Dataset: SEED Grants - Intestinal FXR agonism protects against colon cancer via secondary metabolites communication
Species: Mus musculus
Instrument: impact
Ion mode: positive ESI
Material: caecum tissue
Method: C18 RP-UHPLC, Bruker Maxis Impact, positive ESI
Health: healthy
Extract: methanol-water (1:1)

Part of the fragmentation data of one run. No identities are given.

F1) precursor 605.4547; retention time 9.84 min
strong [above 33% of base peak]: 605.4493
medium [8-33%]: 241.1193	326.2132	588.5468	603.4380
weak [below 8%]: 135.0794	150.1075	165.0969	172.0857	208.2115	214.0913	227.0993	235.0798	244.1042	266.2540	267.1245	277.1934	279.2311	283.2423	317.1745	321.2402	324.2066	357.1871	410.4202	477.4206	546.6437	602.5245	603.3723

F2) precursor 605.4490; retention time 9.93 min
strong [above 33% of base peak]: 605.4470
medium [8-33%]: 267.1362	324.2001	589.5310	602.5410
weak [below 8%]: 125.1030	169.0850	175.0974	181.0029	235.2503	267.9779	298.9854	307.2508	325.1985	334.2418	334.3144	356.1883	357.1944	439.3394	563.4523	585.1940	587.5194	588.5508	603.4192	603.4998	603.5652	603.6129

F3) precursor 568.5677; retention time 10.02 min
strong [above 33% of base peak]: 282.2791	300.2917	312.3243
medium [8-33%]: 97.0952	123.1164	264.2682	270.2818	270.3192	299.3005	301.2898	310.3123	328.3239	550.5422	565.3282	566.5590	568.5641
weak [below 8%]: 109.0983	159.1277	164.9217	184.8941	185.8249	203.1942	205.1047	255.1381	281.3033	313.2239	328.2675	365.1367

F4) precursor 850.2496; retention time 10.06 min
strong [above 33% of base peak]: 299.0603	355.0699	359.0273	371.1011
medium [8-33%]: 223.0630	224.0656	225.0424	281.0493	285.0072	300.0626	356.0718	357.0695	360.0328	361.0204	372.1020	373.0794	415.0359	429.0889	445.1160
weak [below 8%]: 167.0523	268.9746	297.0842	341.0141	374.0771	375.0922	430.0857	446.1224	503.1134

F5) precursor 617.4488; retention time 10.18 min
strong [above 33% of base peak]: 267.1318	324.2013	356.1950	540.0106	617.4463
medium [8-33%]: 107.9655	123.0630	173.1281	206.9626	208.9622	217.1078	323.1886	385.7324	393.9673	455.9828	477.3884	510.0626	556.2495	558.0148	615.6148

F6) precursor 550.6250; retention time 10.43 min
strong [above 33% of base peak]: 550.6275
weak [below 8%]: 155.0697	183.0974	191.0321	196.8641	247.0949	254.8222	266.2184	286.9904	298.3447	299.0595	308.0004	360.0024	428.3936	486.1957	534.5219	547.3228

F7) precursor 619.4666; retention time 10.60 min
strong [above 33% of base peak]: 477.9872	540.0057	558.0215
medium [8-33%]: 125.9921	331.9555	351.9630	393.9763	413.9776	415.9764	455.9889	457.9962	475.9893	541.0110	617.4449	619.4656
weak [below 8%]: 116.9935	168.0035	191.9662	198.8653	227.0980	267.9448	287.9447	289.9427	309.9504	324.2044	336.9494	349.9670	602.0247

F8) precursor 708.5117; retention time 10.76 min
strong [above 33% of base peak]: 495.2648	551.3259	552.3299	607.3893	608.3963	663.4510
medium [8-33%]: 439.2041	496.2691	497.2621	553.3330	664.4555	665.4542
weak [below 8%]: 203.0820	244.1369	440.1050	440.2048	491.1066	496.2042	544.8322	554.3329	597.3092	609.3978	610.4006	639.4966	666.4588	687.4692	691.4285

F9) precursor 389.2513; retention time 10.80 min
strong [above 33% of base peak]: 389.2506
medium [8-33%]: 162.0499	387.2361	387.2711
weak [below 8%]: 223.0558	254.0778	286.3473	323.0524	333.2079	334.1393

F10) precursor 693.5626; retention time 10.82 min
strong [above 33% of base peak]: 693.5618
weak [below 8%]: 134.0160	158.0811	176.0656	189.0852	190.9042	195.0048	230.9522	233.2209	235.1287	237.1698	243.1016	326.8931	339.2016	355.2374	356.8656	357.0684	366.7867	384.3117	388.9783	390.0829	423.2185	611.4759	633.1519

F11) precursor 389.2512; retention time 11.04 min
strong [above 33% of base peak]: 389.2504
medium [8-33%]: 387.1971	387.2401	387.2683
weak [below 8%]: 101.0717	135.0050	175.0745	176.0643	182.1330	209.0880	260.7921	271.1184	271.1519	289.1398	293.0829	313.2025	386.2622

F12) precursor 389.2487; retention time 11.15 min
strong [above 33% of base peak]: 387.2370	389.2531
medium [8-33%]: 387.2887
weak [below 8%]: 150.0918	154.9915	161.0696	171.0204	175.1061	183.9368	211.9689	224.0820	228.0298	254.9865	331.1868	386.9873	387.2000

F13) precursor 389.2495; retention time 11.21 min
strong [above 33% of base peak]: 389.2496
medium [8-33%]: 387.2340	387.2679
weak [below 8%]: 132.9838	165.0777	170.9672	184.8889	219.1288	255.9744	284.8174	341.2061	374.2403

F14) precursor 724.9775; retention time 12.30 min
strong [above 33% of base peak]: 701.9597	703.9589
medium [8-33%]: 582.0163	681.9568	683.9479	685.9465	702.9641	711.9531
weak [below 8%]: 560.9880	562.0137	602.0175	637.9497	663.9386	682.9615	704.9653	705.9752	712.9680	713.9548	724.9717

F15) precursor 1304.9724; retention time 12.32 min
strong [above 33% of base peak]: 701.9607	703.9616
medium [8-33%]: 683.9512	702.9622	711.9568	1304.9694
weak [below 8%]: 622.0237	684.9518	685.9398	704.9594	713.9559

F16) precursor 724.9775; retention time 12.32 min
strong [above 33% of base peak]: 701.9602	703.9581
medium [8-33%]: 582.0181	683.9498	702.9637	711.9550
weak [below 8%]: 121.9656	583.0198	602.0272	637.9513	663.9371	665.9449	681.9494	684.9542	685.9461	704.9614	712.9625	713.9517	724.9805

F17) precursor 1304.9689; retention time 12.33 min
strong [above 33% of base peak]: 701.9601	703.9600
medium [8-33%]: 683.9520	702.9634	1304.9807
weak [below 8%]: 622.0192	685.9462	704.9644	711.9575	713.9565
